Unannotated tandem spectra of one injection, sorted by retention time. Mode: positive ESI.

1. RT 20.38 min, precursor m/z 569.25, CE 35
{"peakList": [[328.21, 2], [441.51, 3], [455.02, 4], [474.93, 3], [508.49, 12], [509.30, 100], [531.25, 2], [532.72, 3], [539.24, 81], [550.41, 7], [551.08, 24], [551.95, 7], [559.41, 3], [560.31, 2]]}

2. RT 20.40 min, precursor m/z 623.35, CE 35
{"peakList": [[495.28, 100], [508.79, 3], [528.77, 4], [558.37, 6], [563.15, 8], [584.04, 3], [585.16, 3], [587.09, 3], [588.58, 5], [593.33, 5], [604.36, 5], [605.14, 20], [605.96, 7], [614.09, 7]]}

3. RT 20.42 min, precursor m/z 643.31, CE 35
{"peakList": [[413.25, 24], [414.37, 10], [431.24, 100], [528.84, 16], [576.28, 17], [577.32, 12], [583.30, 14], [606.43, 23], [607.25, 39], [612.39, 11], [624.66, 39], [625.41, 41], [626.36, 44], [633.82, 10]]}

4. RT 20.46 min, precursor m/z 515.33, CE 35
{"peakList": [[175.04, 45], [225.02, 16], [242.08, 42], [257.13, 62], [271.23, 11], [274.18, 15], [341.16, 21], [367.23, 12], [368.28, 10], [385.18, 11], [480.31, 46], [481.30, 60], [497.28, 42], [498.41, 100]]}

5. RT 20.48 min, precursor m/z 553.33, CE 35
{"peakList": [[354.29, 4], [407.39, 4], [422.33, 9], [425.26, 100], [438.47, 5], [493.25, 34], [511.37, 2], [517.13, 2], [518.25, 5], [523.21, 3], [534.81, 7], [535.56, 11], [536.36, 7], [543.76, 2]]}

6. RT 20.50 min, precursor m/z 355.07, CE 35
{"peakList": [[225.94, 8], [241.20, 3], [260.91, 2], [267.00, 100], [269.08, 2], [283.06, 2], [284.79, 14], [311.11, 3], [319.13, 2], [336.30, 12], [337.05, 27], [338.08, 7], [339.16, 5], [354.71, 3]]}

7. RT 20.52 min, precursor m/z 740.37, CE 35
{"peakList": [[413.32, 12], [431.27, 46], [529.26, 8], [546.35, 21], [583.52, 8], [584.44, 15], [625.80, 13], [680.35, 17], [704.28, 19], [710.38, 6], [720.51, 6], [721.33, 13], [722.30, 100], [723.41, 14]]}

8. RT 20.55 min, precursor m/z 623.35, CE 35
{"peakList": [[495.32, 100], [508.96, 3], [528.83, 2], [529.75, 3], [558.36, 6], [559.34, 3], [563.13, 5], [578.99, 2], [588.44, 5], [593.10, 7], [604.15, 3], [605.00, 22], [606.03, 7], [614.04, 3]]}

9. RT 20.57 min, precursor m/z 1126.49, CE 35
{"peakList": [[669.45, 6], [686.52, 7], [750.30, 5], [871.11, 5], [998.60, 4], [1012.25, 6], [1044.64, 8], [1045.54, 13], [1062.04, 29], [1062.65, 100], [1091.26, 8], [1107.54, 20], [1108.54, 21], [1109.61, 40]]}

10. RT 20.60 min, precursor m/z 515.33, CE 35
{"peakList": [[175.08, 45], [225.12, 9], [242.01, 43], [257.12, 62], [271.21, 8], [274.15, 17], [341.07, 19], [367.25, 10], [368.17, 11], [385.37, 9], [480.41, 37], [481.38, 57], [497.27, 34], [498.34, 100]]}

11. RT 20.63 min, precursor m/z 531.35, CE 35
{"peakList": [[218.15, 16], [272.02, 17], [296.23, 21], [313.96, 13], [331.25, 22], [339.20, 6], [357.09, 20], [367.29, 11], [385.24, 16], [417.03, 8], [418.28, 13], [495.53, 8], [512.42, 9], [513.36, 100]]}

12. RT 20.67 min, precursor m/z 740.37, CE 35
{"peakList": [[413.38, 22], [431.39, 49], [529.33, 16], [546.27, 41], [566.42, 13], [583.22, 13], [584.27, 17], [625.71, 19], [678.65, 10], [680.27, 27], [704.13, 24], [721.91, 100], [722.60, 55], [723.36, 28]]}

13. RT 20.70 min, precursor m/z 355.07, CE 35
{"peakList": [[226.09, 7], [227.14, 2], [241.04, 3], [260.90, 3], [267.03, 100], [283.09, 2], [284.90, 12], [311.15, 2], [334.86, 2], [336.39, 13], [337.06, 24], [338.09, 7], [339.05, 4], [345.43, 2]]}

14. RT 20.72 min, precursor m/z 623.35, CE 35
{"peakList": [[495.28, 100], [508.90, 4], [528.95, 4], [558.43, 7], [559.39, 4], [563.17, 5], [586.68, 4], [588.41, 5], [592.65, 3], [593.46, 6], [604.79, 18], [605.55, 17], [606.42, 3], [614.00, 3]]}

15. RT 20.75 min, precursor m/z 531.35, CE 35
{"peakList": [[218.19, 17], [272.12, 16], [296.18, 21], [313.92, 10], [331.27, 16], [357.33, 17], [367.20, 9], [385.15, 26], [416.95, 8], [418.32, 14], [495.27, 11], [496.35, 8], [512.51, 7], [513.37, 100]]}

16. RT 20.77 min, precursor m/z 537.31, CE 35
{"peakList": [[282.05, 1], [380.77, 3], [381.37, 18], [406.39, 1], [422.76, 1], [442.99, 1], [477.31, 42], [478.41, 1], [493.18, 1], [500.58, 1], [507.32, 2], [519.23, 100], [520.29, 7]]}

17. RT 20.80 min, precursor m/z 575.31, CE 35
{"peakList": [[460.98, 5], [480.82, 4], [481.81, 3], [504.19, 8], [515.25, 22], [516.21, 7], [537.26, 14], [538.98, 5], [542.93, 4], [545.31, 32], [555.35, 29], [557.31, 100], [558.42, 4], [566.29, 3]]}

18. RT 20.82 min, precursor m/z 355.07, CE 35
{"peakList": [[226.07, 9], [227.10, 2], [241.14, 3], [261.03, 2], [266.99, 100], [283.05, 2], [284.89, 15], [308.99, 3], [311.06, 3], [336.19, 6], [337.07, 39], [338.29, 4], [339.19, 5], [354.80, 2]]}

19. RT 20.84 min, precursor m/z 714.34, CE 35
{"peakList": [[538.40, 17], [568.35, 26], [586.21, 18], [599.82, 14], [619.78, 10], [654.36, 18], [666.39, 43], [677.54, 9], [678.33, 17], [683.76, 17], [684.41, 100], [694.97, 13], [695.67, 26], [696.38, 93]]}

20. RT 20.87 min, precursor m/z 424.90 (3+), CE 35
{"peakList": [[159.01, 13], [308.35, 18], [312.41, 5], [330.85, 13], [336.09, 9], [354.14, 93], [394.60, 11], [395.32, 13], [397.17, 9], [406.41, 28], [407.10, 100], [407.97, 18], [415.75, 8], [424.83, 9]]}

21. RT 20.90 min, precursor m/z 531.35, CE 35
{"peakList": [[218.12, 19], [272.01, 18], [296.24, 23], [314.14, 11], [331.23, 21], [357.23, 20], [367.07, 9], [385.31, 21], [417.05, 8], [418.32, 13], [495.28, 11], [496.23, 8], [512.50, 19], [513.41, 100]]}

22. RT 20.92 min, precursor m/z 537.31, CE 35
{"peakList": [[282.16, 2], [381.24, 21], [422.99, 1], [442.94, 1], [443.84, 2], [477.24, 52], [478.27, 3], [493.40, 2], [500.80, 1], [507.39, 2], [518.55, 12], [519.34, 100], [520.29, 5], [527.76, 2]]}

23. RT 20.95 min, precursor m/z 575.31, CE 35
{"peakList": [[460.83, 5], [480.98, 7], [504.30, 10], [515.28, 30], [516.29, 7], [537.26, 17], [538.94, 7], [543.02, 4], [545.49, 36], [555.33, 36], [556.82, 30], [557.48, 100], [565.88, 7], [566.76, 5]]}

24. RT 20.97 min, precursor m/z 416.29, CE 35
{"peakList": [[129.11, 16], [130.09, 13], [147.13, 26], [246.09, 24], [303.14, 26], [321.81, 13], [322.80, 14], [326.88, 16], [327.98, 38], [329.07, 12], [380.13, 14], [397.35, 13], [398.03, 100], [398.97, 39]]}

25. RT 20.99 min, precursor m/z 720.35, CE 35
{"peakList": [[556.43, 18], [574.26, 44], [606.08, 45], [626.99, 9], [660.76, 10], [672.50, 25], [683.69, 16], [684.49, 23], [690.38, 44], [699.67, 15], [700.50, 50], [701.85, 61], [702.49, 100], [703.53, 13]]}

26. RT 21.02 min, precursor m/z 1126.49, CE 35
{"peakList": [[750.52, 6], [801.58, 3], [980.48, 2], [1011.71, 5], [1044.64, 6], [1045.57, 10], [1062.48, 100], [1089.58, 3], [1091.41, 5], [1096.36, 4], [1106.21, 3], [1107.91, 17], [1108.91, 9], [1109.66, 31]]}

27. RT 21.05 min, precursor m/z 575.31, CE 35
{"peakList": [[460.97, 4], [462.11, 4], [480.95, 3], [504.42, 6], [515.27, 20], [516.40, 5], [533.47, 3], [537.23, 17], [539.14, 6], [545.28, 36], [555.30, 37], [556.80, 24], [557.42, 100], [565.99, 8]]}

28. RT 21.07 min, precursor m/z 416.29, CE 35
{"peakList": [[129.25, 13], [130.18, 8], [147.06, 15], [228.24, 12], [246.20, 20], [303.20, 22], [321.81, 9], [327.05, 9], [328.09, 25], [371.94, 11], [379.97, 14], [397.96, 100], [398.95, 33], [406.97, 11]]}

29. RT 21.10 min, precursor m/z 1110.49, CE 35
{"peakList": [[475.16, 11], [618.81, 11], [717.39, 26], [734.43, 20], [818.48, 30], [819.42, 13], [882.11, 14], [946.16, 18], [995.75, 30], [1068.96, 11], [1074.08, 21], [1090.98, 22], [1092.38, 81], [1093.58, 100]]}

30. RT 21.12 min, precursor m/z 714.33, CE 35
{"peakList": [[538.09, 9], [556.31, 7], [568.30, 20], [586.25, 18], [599.90, 17], [620.70, 7], [654.44, 16], [666.29, 40], [676.26, 8], [677.68, 10], [678.40, 16], [684.35, 100], [694.76, 7], [696.21, 93]]}

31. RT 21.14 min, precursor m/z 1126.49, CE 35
{"peakList": [[634.29, 4], [750.39, 11], [816.57, 6], [980.59, 5], [1032.23, 6], [1044.95, 10], [1045.69, 13], [1047.75, 5], [1062.45, 100], [1096.36, 8], [1097.97, 5], [1107.77, 19], [1108.84, 33], [1109.61, 28]]}

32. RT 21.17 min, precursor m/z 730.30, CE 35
{"peakList": [[615.45, 16], [616.08, 16], [625.34, 15], [664.23, 16], [681.26, 16], [682.31, 33], [693.48, 15], [694.33, 32], [699.34, 39], [700.38, 44], [711.53, 74], [712.37, 100], [713.40, 37], [714.38, 32]]}

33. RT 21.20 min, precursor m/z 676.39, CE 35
{"peakList": [[258.20, 22], [270.01, 22], [276.17, 17], [287.97, 14], [389.33, 21], [399.21, 10], [401.15, 12], [494.19, 11], [502.40, 21], [512.25, 19], [530.23, 25], [640.18, 15], [658.26, 100], [659.54, 12]]}

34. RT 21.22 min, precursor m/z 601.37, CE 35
{"peakList": [[299.16, 13], [370.23, 14], [398.24, 12], [431.32, 35], [437.35, 10], [486.89, 12], [541.29, 14], [565.15, 15], [566.33, 21], [581.19, 12], [582.18, 11], [583.24, 100], [584.21, 17], [592.04, 14]]}

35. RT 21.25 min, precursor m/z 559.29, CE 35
{"peakList": [[428.28, 4], [440.21, 11], [444.82, 4], [479.19, 8], [499.26, 100], [500.24, 3], [517.39, 8], [523.33, 5], [539.23, 5], [540.32, 9], [540.95, 18], [541.64, 14], [542.50, 4], [550.50, 3]]}

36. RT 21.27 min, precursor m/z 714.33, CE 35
{"peakList": [[538.30, 15], [568.31, 23], [586.32, 19], [599.94, 14], [654.45, 11], [666.36, 52], [669.75, 9], [677.69, 13], [678.53, 12], [683.83, 15], [684.44, 100], [695.75, 48], [696.55, 70], [697.55, 15]]}

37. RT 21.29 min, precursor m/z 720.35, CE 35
{"peakList": [[556.45, 12], [574.21, 21], [605.73, 15], [606.45, 14], [625.93, 9], [660.38, 8], [672.30, 14], [675.53, 7], [684.51, 10], [689.54, 10], [690.35, 34], [700.29, 32], [701.45, 12], [702.30, 100]]}

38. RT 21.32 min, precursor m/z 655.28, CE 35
{"peakList": [[540.90, 13], [559.29, 13], [561.36, 37], [562.43, 8], [595.13, 9], [618.34, 8], [619.25, 25], [620.26, 25], [624.05, 13], [625.25, 12], [636.35, 46], [637.24, 100], [638.14, 12], [646.17, 16]]}

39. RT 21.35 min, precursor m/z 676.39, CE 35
{"peakList": [[258.12, 28], [270.05, 31], [276.24, 24], [288.16, 18], [389.23, 29], [494.21, 16], [502.43, 30], [512.32, 26], [530.25, 34], [561.73, 16], [640.22, 18], [646.36, 18], [657.63, 31], [658.37, 100]]}

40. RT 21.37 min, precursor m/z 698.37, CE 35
{"peakList": [[395.38, 2], [441.27, 3], [540.17, 3], [552.38, 9], [570.32, 100], [583.75, 3], [603.90, 2], [650.30, 2], [662.18, 5], [668.26, 5], [679.07, 2], [679.75, 7], [680.47, 15], [688.71, 2]]}

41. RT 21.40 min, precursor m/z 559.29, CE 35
{"peakList": [[428.38, 3], [440.22, 11], [464.88, 8], [479.24, 8], [482.37, 4], [499.28, 100], [517.56, 8], [522.80, 4], [524.27, 5], [539.57, 7], [540.47, 11], [541.21, 29], [542.15, 12], [549.92, 4]]}

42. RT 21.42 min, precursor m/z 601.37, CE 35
{"peakList": [[299.03, 18], [353.04, 16], [370.28, 16], [398.25, 19], [431.42, 43], [486.84, 17], [541.33, 13], [565.12, 22], [566.39, 14], [579.46, 19], [581.02, 15], [583.04, 100], [583.89, 53], [592.44, 33]]}

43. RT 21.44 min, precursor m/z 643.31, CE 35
{"peakList": [[413.24, 23], [414.25, 9], [431.28, 100], [528.92, 17], [548.83, 9], [576.28, 12], [583.11, 12], [606.21, 16], [607.15, 47], [613.16, 11], [624.67, 54], [625.35, 46], [626.36, 45], [634.06, 12]]}

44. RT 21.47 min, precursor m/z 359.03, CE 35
{"peakList": [[244.14, 4], [268.03, 13], [269.05, 6], [270.14, 8], [314.19, 4], [315.04, 4], [322.98, 6], [327.16, 5], [330.14, 4], [338.45, 4], [340.41, 28], [341.03, 100], [342.03, 15], [358.79, 14]]}

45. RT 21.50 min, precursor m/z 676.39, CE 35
{"peakList": [[258.18, 28], [270.12, 28], [276.17, 33], [287.95, 20], [389.25, 42], [398.95, 26], [401.22, 23], [502.30, 40], [512.32, 32], [530.17, 36], [561.80, 21], [640.30, 29], [657.66, 51], [658.42, 100]]}

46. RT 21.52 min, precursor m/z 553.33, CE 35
{"peakList": [[354.13, 3], [407.22, 3], [422.20, 5], [425.28, 100], [438.17, 2], [458.93, 3], [493.28, 24], [509.10, 2], [517.01, 2], [518.27, 5], [523.31, 4], [534.33, 3], [535.29, 19], [536.39, 7]]}

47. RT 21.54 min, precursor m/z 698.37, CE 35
{"peakList": [[395.24, 2], [423.33, 3], [441.32, 3], [524.38, 2], [540.23, 2], [552.45, 9], [570.34, 100], [584.10, 2], [661.79, 2], [662.40, 4], [668.44, 5], [678.47, 2], [679.72, 9], [680.55, 14]]}

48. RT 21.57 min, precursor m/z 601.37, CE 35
{"peakList": [[370.41, 25], [398.35, 19], [431.30, 57], [437.23, 15], [486.78, 18], [506.87, 19], [564.56, 16], [565.27, 22], [566.46, 18], [580.94, 16], [582.25, 19], [582.90, 100], [583.68, 89], [592.42, 36]]}

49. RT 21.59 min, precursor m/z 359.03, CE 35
{"peakList": [[244.08, 5], [264.81, 6], [268.10, 12], [270.02, 8], [278.98, 4], [314.92, 4], [323.06, 8], [324.07, 3], [331.20, 4], [339.00, 7], [340.25, 15], [340.99, 100], [341.99, 17], [358.90, 11]]}

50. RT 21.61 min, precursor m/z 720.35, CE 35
{"peakList": [[556.46, 11], [574.35, 40], [606.07, 50], [626.71, 12], [660.34, 9], [672.24, 17], [675.96, 11], [682.03, 13], [684.12, 27], [690.30, 48], [700.36, 60], [701.35, 16], [702.02, 100], [702.62, 70]]}

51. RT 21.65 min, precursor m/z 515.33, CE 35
{"peakList": [[175.12, 48], [242.13, 35], [257.26, 58], [271.11, 11], [274.16, 17], [341.39, 15], [367.32, 11], [385.16, 13], [420.66, 12], [479.07, 11], [480.32, 42], [481.32, 59], [497.14, 50], [498.31, 100]]}

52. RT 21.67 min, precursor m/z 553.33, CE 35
{"peakList": [[354.18, 3], [407.31, 3], [422.27, 5], [425.31, 100], [438.33, 3], [459.00, 2], [493.22, 22], [509.17, 2], [518.29, 3], [523.41, 3], [532.99, 2], [534.33, 2], [535.14, 19], [536.17, 11]]}

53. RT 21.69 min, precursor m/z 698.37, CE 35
{"peakList": [[423.31, 2], [441.21, 2], [524.38, 2], [540.08, 2], [552.28, 9], [570.29, 100], [583.76, 4], [603.77, 2], [651.72, 2], [662.23, 4], [668.25, 4], [679.26, 2], [680.23, 16], [681.04, 4]]}

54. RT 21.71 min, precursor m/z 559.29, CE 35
{"peakList": [[440.21, 13], [444.78, 7], [464.87, 6], [465.96, 5], [479.12, 6], [499.31, 100], [517.29, 6], [523.04, 5], [524.12, 4], [539.36, 6], [540.69, 34], [541.59, 28], [542.44, 6], [549.91, 4]]}

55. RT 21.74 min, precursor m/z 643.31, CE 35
{"peakList": [[413.27, 20], [414.28, 10], [431.20, 100], [528.95, 19], [548.83, 11], [576.31, 10], [583.17, 13], [606.45, 26], [607.33, 33], [622.91, 12], [624.41, 24], [625.06, 70], [625.74, 19], [626.41, 32]]}

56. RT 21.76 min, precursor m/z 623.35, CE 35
{"peakList": [[495.28, 100], [508.85, 6], [528.82, 7], [529.83, 4], [558.24, 6], [563.27, 5], [585.15, 4], [587.19, 5], [588.48, 5], [593.32, 11], [603.07, 4], [604.78, 18], [605.57, 18], [613.73, 5]]}

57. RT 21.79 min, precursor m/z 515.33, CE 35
{"peakList": [[175.16, 39], [225.08, 10], [242.13, 33], [257.27, 47], [274.23, 14], [341.08, 21], [367.17, 11], [368.18, 10], [385.33, 10], [420.74, 9], [480.42, 33], [481.38, 50], [497.16, 45], [498.27, 100]]}

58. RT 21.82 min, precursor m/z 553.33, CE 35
{"peakList": [[354.21, 3], [407.25, 4], [422.33, 5], [425.27, 100], [458.92, 3], [492.69, 3], [493.32, 17], [516.78, 2], [518.13, 5], [523.28, 4], [534.94, 11], [535.58, 10], [536.30, 7], [544.01, 2]]}

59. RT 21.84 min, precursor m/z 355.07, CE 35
{"peakList": [[226.08, 5], [241.13, 4], [261.05, 3], [267.03, 100], [283.13, 3], [284.98, 11], [310.40, 2], [326.77, 3], [334.96, 2], [336.25, 6], [336.97, 34], [338.08, 6], [338.92, 4], [355.06, 2]]}

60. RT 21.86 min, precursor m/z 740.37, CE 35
{"peakList": [[413.39, 9], [431.27, 45], [511.29, 11], [546.37, 23], [583.24, 12], [584.36, 17], [625.89, 23], [679.78, 13], [680.52, 21], [703.68, 11], [704.36, 10], [721.69, 48], [722.49, 100], [723.47, 25]]}

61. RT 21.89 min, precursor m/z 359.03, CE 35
{"peakList": [[244.00, 5], [264.94, 6], [268.00, 8], [269.05, 6], [315.10, 7], [323.07, 8], [326.96, 6], [330.04, 6], [331.05, 5], [338.95, 6], [340.40, 32], [341.02, 100], [342.07, 17], [358.99, 10]]}

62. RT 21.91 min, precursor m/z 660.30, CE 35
{"peakList": [[545.75, 25], [565.91, 13], [566.75, 12], [575.17, 12], [596.67, 12], [623.03, 12], [624.06, 33], [625.30, 15], [630.05, 38], [641.54, 87], [642.43, 100], [643.29, 71], [644.41, 18], [650.60, 12]]}

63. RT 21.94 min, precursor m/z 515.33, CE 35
{"peakList": [[175.06, 35], [242.05, 41], [257.15, 55], [271.15, 8], [274.22, 15], [341.29, 14], [385.41, 8], [420.74, 10], [473.31, 7], [478.80, 9], [480.30, 45], [481.36, 42], [497.09, 60], [498.26, 100]]}

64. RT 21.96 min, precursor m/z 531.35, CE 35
{"peakList": [[200.04, 7], [201.12, 6], [218.07, 17], [272.15, 13], [296.12, 21], [313.85, 8], [331.29, 16], [357.24, 14], [385.16, 17], [418.26, 12], [494.65, 6], [495.45, 9], [510.82, 6], [513.23, 100]]}

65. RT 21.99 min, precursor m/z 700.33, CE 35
{"peakList": [[232.22, 53], [347.20, 14], [553.33, 9], [554.23, 7], [570.39, 22], [571.37, 82], [572.51, 17], [652.48, 8], [663.66, 7], [664.36, 35], [669.19, 7], [670.36, 9], [681.68, 45], [682.37, 100]]}

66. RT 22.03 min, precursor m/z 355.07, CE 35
{"peakList": [[226.03, 5], [241.04, 2], [261.01, 2], [266.98, 100], [284.95, 15], [310.35, 2], [311.26, 3], [319.13, 3], [326.97, 2], [336.31, 9], [337.02, 31], [338.18, 4], [339.19, 3], [354.89, 3]]}

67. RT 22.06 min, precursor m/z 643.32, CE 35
{"peakList": [[413.26, 24], [414.20, 8], [431.38, 100], [528.89, 15], [548.82, 10], [576.26, 8], [583.38, 9], [606.54, 17], [607.24, 33], [613.13, 10], [622.79, 8], [624.73, 54], [625.48, 46], [626.44, 40]]}

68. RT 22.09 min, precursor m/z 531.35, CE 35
{"peakList": [[218.22, 14], [272.12, 12], [296.13, 17], [314.07, 11], [331.29, 15], [357.30, 16], [385.13, 18], [417.26, 7], [418.27, 12], [494.76, 8], [495.46, 7], [511.02, 9], [512.39, 12], [513.37, 100]]}

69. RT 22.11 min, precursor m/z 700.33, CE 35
{"peakList": [[215.20, 8], [232.09, 73], [347.23, 17], [553.39, 9], [554.30, 7], [570.40, 27], [571.37, 83], [572.37, 15], [585.78, 12], [652.30, 10], [664.17, 31], [670.44, 9], [681.66, 46], [682.43, 100]]}

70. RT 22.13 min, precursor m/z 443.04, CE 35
{"peakList": [[200.03, 44], [232.03, 16], [264.90, 40], [265.99, 93], [322.98, 15], [336.13, 13], [348.87, 29], [397.24, 9], [398.37, 8], [399.15, 10], [406.67, 17], [424.47, 72], [425.17, 100], [426.06, 62]]}

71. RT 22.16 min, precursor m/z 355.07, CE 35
{"peakList": [[225.96, 5], [241.14, 3], [261.01, 2], [266.98, 100], [284.88, 16], [308.97, 2], [311.09, 3], [319.00, 2], [326.88, 2], [336.43, 11], [337.12, 29], [338.09, 7], [339.22, 4], [354.94, 3]]}

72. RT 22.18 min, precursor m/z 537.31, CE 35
{"peakList": [[381.24, 21], [422.96, 6], [442.42, 3], [443.09, 6], [444.04, 3], [476.37, 3], [477.32, 39], [493.17, 4], [501.00, 9], [507.36, 9], [516.47, 2], [518.70, 33], [519.42, 100], [520.85, 3]]}

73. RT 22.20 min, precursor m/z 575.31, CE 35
{"peakList": [[461.00, 10], [480.93, 9], [481.74, 5], [515.31, 18], [531.11, 7], [537.47, 16], [539.02, 13], [540.17, 5], [545.28, 42], [555.27, 56], [556.90, 62], [557.51, 100], [558.58, 5], [565.93, 11]]}

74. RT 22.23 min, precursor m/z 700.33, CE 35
{"peakList": [[215.13, 5], [232.14, 75], [330.22, 5], [347.20, 17], [380.19, 6], [570.52, 31], [571.37, 60], [572.42, 13], [585.78, 8], [652.17, 8], [664.37, 27], [670.43, 7], [681.65, 36], [682.44, 100]]}

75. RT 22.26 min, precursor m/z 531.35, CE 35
{"peakList": [[218.19, 13], [272.12, 13], [296.20, 16], [314.18, 7], [331.31, 12], [357.17, 13], [367.02, 7], [385.27, 17], [418.15, 8], [436.91, 8], [494.75, 8], [495.61, 8], [511.02, 9], [513.31, 100]]}

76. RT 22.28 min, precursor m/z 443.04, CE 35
{"peakList": [[199.97, 38], [231.99, 11], [264.99, 27], [265.98, 100], [323.03, 21], [336.13, 11], [348.97, 12], [398.82, 11], [406.99, 11], [422.93, 6], [424.16, 28], [424.94, 84], [425.97, 67], [442.85, 7]]}

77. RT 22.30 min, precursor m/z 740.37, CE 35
{"peakList": [[413.26, 12], [431.37, 45], [546.36, 35], [583.32, 7], [584.37, 12], [625.82, 27], [645.72, 7], [680.30, 29], [703.66, 13], [704.53, 10], [710.32, 11], [721.40, 22], [722.33, 100], [723.42, 17]]}

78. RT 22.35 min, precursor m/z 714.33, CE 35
{"peakList": [[538.28, 10], [556.33, 13], [568.45, 16], [585.71, 8], [586.43, 17], [599.95, 16], [654.51, 9], [666.35, 31], [678.16, 22], [684.35, 100], [695.08, 9], [695.96, 60], [696.65, 31], [697.55, 13]]}

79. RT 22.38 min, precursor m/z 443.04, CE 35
{"peakList": [[200.02, 37], [231.91, 8], [265.09, 28], [266.09, 100], [322.99, 12], [329.02, 6], [336.07, 11], [348.46, 6], [349.07, 8], [399.15, 7], [406.86, 10], [424.41, 36], [425.06, 60], [426.02, 54]]}

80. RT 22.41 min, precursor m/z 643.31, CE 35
{"peakList": [[413.27, 17], [431.34, 100], [528.91, 23], [576.23, 8], [577.29, 12], [598.89, 11], [606.34, 19], [607.14, 31], [612.51, 8], [623.15, 13], [624.74, 55], [625.43, 27], [626.33, 41], [634.03, 8]]}

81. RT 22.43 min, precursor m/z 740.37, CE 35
{"peakList": [[431.33, 52], [546.51, 18], [566.29, 7], [583.36, 9], [584.35, 17], [625.97, 22], [678.50, 12], [680.23, 26], [704.27, 10], [710.29, 9], [719.93, 10], [721.53, 30], [722.37, 100], [723.42, 22]]}

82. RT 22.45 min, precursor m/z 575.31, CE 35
{"peakList": [[460.96, 9], [480.97, 8], [504.18, 4], [515.35, 8], [537.30, 18], [538.86, 10], [539.91, 4], [545.40, 22], [554.75, 5], [555.37, 36], [556.38, 8], [557.32, 100], [558.47, 4], [575.65, 4]]}

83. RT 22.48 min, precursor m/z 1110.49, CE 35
{"peakList": [[687.19, 16], [692.24, 15], [717.02, 19], [734.34, 15], [801.08, 21], [818.43, 41], [964.26, 21], [1046.70, 19], [1073.65, 15], [1074.39, 15], [1082.76, 16], [1091.64, 41], [1092.52, 73], [1093.56, 100]]}

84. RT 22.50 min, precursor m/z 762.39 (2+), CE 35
{"peakList": [[626.81, 18], [647.94, 22], [648.84, 36], [668.73, 14], [715.54, 14], [717.01, 14], [726.25, 21], [727.16, 27], [740.40, 100], [741.58, 39], [742.67, 18], [744.35, 90], [745.30, 78], [784.45, 36]]}

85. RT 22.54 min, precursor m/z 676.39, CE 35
{"peakList": [[258.12, 43], [270.09, 31], [276.12, 33], [288.14, 23], [389.23, 51], [401.05, 28], [502.30, 54], [512.30, 44], [530.43, 43], [561.96, 34], [628.41, 15], [640.10, 26], [657.79, 72], [658.54, 100]]}

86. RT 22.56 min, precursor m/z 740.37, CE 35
{"peakList": [[431.31, 66], [529.26, 19], [546.48, 33], [584.29, 20], [625.86, 38], [680.37, 38], [693.91, 18], [703.58, 14], [704.30, 21], [710.20, 25], [721.37, 34], [721.98, 85], [722.67, 100], [723.50, 25]]}

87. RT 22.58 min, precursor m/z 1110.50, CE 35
{"peakList": [[687.57, 13], [716.74, 18], [734.62, 19], [818.67, 13], [982.45, 22], [995.78, 37], [1066.34, 14], [1074.04, 14], [1075.47, 17], [1089.81, 15], [1091.16, 22], [1091.94, 59], [1092.78, 70], [1093.67, 100]]}

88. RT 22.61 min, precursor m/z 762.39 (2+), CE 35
{"peakList": [[647.81, 75], [714.36, 18], [717.30, 18], [725.71, 20], [731.38, 13], [732.20, 14], [740.49, 100], [741.57, 54], [742.65, 13], [743.72, 88], [744.49, 74], [745.43, 43], [784.39, 33], [785.36, 13]]}

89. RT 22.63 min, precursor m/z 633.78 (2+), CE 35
{"peakList": [[496.95, 16], [518.96, 22], [519.92, 18], [539.04, 18], [540.07, 12], [570.82, 12], [597.08, 22], [597.98, 13], [601.30, 34], [602.09, 39], [603.21, 13], [614.08, 16], [614.95, 67], [615.98, 100]]}

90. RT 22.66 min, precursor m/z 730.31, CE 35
{"peakList": [[593.90, 7], [615.64, 17], [625.25, 7], [664.46, 9], [681.24, 7], [682.26, 24], [693.81, 12], [694.45, 23], [699.53, 16], [700.43, 28], [709.98, 8], [711.05, 18], [712.16, 100], [713.24, 13]]}

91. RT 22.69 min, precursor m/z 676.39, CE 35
{"peakList": [[258.12, 38], [270.04, 28], [276.22, 33], [287.97, 23], [389.33, 48], [401.06, 23], [494.26, 22], [502.39, 47], [512.30, 29], [530.20, 31], [561.92, 38], [640.42, 23], [658.02, 100], [658.69, 67]]}

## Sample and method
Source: Homo sapiens
MS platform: Thermo LTQ XL
Study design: In-gel proteomic characterization of pooled exercise-induced sweat to deepen coverage of the sweat protein content. Pooled sweat was separated on two SDS-PAGE gels with different loading (peptide-based vs protein-based), and gel slices were analysed.
Method: gel loaded with 175ug_Peptide
Material: sweat
Fraction: gel slice 9
Treatment: exercise on treadmill
Title: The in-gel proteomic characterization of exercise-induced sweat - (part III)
